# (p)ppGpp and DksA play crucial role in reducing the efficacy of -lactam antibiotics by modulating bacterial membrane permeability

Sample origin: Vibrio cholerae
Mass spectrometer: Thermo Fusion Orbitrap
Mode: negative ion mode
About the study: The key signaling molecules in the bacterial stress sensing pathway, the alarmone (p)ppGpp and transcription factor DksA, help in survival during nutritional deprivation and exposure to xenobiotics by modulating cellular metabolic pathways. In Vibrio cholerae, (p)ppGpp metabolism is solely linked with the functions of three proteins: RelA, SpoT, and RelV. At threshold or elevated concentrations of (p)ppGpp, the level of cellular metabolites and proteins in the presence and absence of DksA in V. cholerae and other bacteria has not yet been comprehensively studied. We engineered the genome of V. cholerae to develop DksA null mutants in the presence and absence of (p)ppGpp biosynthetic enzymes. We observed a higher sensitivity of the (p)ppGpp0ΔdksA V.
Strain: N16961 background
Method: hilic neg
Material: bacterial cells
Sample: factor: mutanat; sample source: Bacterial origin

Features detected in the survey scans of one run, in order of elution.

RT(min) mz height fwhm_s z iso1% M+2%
22.02 113.0242 4.8e3 44 - - -
22.05 201.8021 8.2e3 71 - - -
22.05 470.6667 5.8e3 83 - - -
22.05 588.5252 5.4e3 43 - - -
22.07 291.0275 5.8e3 57 - - -
22.07 340.7729 4.9e3 9 - - -
22.07 243.0063 4.8e3 129 - - -
22.10 199.8050 2.9e4 66 - - -
22.10 108.0215 7.9e3 53 - - -
22.13 435.2698 5.6e3 94 - - -
22.13 430.6483 5.5e3 16 - - -
22.16 144.9543 5.1e3 66 - - -
22.19 195.8108 4.5e4 74 - - -
22.19 752.3640 6.4e3 46 - - -
22.22 197.8079 6.0e4 71 - - -
22.22 354.8202 6.7e3 82 - - -
22.22 332.7731 5.0e3 39 - - -
22.22 338.8463 4.5e3 34 - - -
22.25 384.8835 4.8e3 37 - - -
22.28 500.6595 5.2e3 16 - - -
22.28 209.8535 5.1e3 41 - - -
22.28 452.6386 4.8e3 18 - - -
22.31 134.8659 4.5e3 25 - - -
22.31 206.8790 4.4e3 30 - - -
22.34 754.3608 6.0e3 94 - - -
22.34 828.2941 4.8e3 20 - - -
22.34 352.9450 4.8e3 20 - - -
22.37 146.9658 2.9e4 85 - - -
22.37 330.7757 6.6e3 48 - - -
22.40 202.9604 6.3e3 55 - - -
22.46 744.3493 4.6e3 16 - - -
22.52 282.9033 6.2e3 60 - - -
22.55 340.8618 4.8e3 50 - - -
22.58 618.4747 5.2e3 89 - - -
22.58 694.3751 5.2e3 23 - - -
22.58 285.2713 5.1e3 23 - - -
22.58 352.7941 4.7e3 27 - - -
22.61 406.7630 4.4e3 20 - - -
22.64 143.9154 4.5e3 37 - - -
22.64 232.8559 4.4e3 12 - - -
22.67 582.5069 4.5e3 16 - - -
22.67 810.3241 4.5e3 16 - - -
22.70 992.1038 4.9e3 16 - - -
22.72 96.9696 5.6e4 14 - - -
22.72 538.5261 7.8e3 27 - - -
22.72 330.8331 5.5e3 30 - - -
22.78 119.9468 4.7e4 90 - - -
22.81 474.2217 4.7e3 16 - - -
